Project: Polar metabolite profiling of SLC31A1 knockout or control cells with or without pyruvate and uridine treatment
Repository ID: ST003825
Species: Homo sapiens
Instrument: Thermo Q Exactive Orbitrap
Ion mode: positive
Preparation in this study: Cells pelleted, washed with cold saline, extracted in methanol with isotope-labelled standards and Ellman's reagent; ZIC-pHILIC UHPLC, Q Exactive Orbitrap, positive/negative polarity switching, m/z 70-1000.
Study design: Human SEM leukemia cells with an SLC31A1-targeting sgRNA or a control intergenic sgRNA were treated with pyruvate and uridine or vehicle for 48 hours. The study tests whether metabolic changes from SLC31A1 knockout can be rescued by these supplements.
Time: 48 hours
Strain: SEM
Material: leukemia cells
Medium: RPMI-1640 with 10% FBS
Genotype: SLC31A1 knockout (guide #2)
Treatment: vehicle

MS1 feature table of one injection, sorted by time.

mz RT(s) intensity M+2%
182.190 52 1.1e5 -
766.555 88 2.1e5 -
884.537 88 1.3e5 -
385.272 88 1.1e5 -
577.517 89 2.2e5 -
885.541 89 1.8e5 -
909.541 89 1.7e5 -
339.288 89 1.1e5 -
890.572 89 9.6e4 -
387.288 89 3.8e4 -
814.555 91 3.5e5 -
901.339 91 2.7e5 -
869.365 91 2.5e5 -
721.502 91 2.2e5 -
625.514 91 1.9e5 -
943.411 91 1.7e5 -
605.548 91 1.6e5 -
876.552 91 1.6e5 -
100.509 91 1.4e5 -
930.602 91 1.4e5 -
932.618 91 1.4e5 -
658.288 91 1.3e5 -
603.533 91 1.3e5 -
637.301 91 1.1e5 -
732.336 91 1.1e5 -
646.252 91 9.3e4 -
810.523 91 8.4e4 -
863.555 91 7.4e4 -
100.621 91 7.4e4 -
860.532 91 5.5e4 -
865.570 91 5.2e4 -
654.329 92 4.0e5 -
776.547 92 3.2e5 -
880.582 92 3.0e5 -
882.596 92 3.0e5 -
886.396 92 2.5e5 -
691.307 92 2.3e5 -
855.563 92 2.2e5 -
722.505 92 2.1e5 -
520.508 92 2.0e5 -
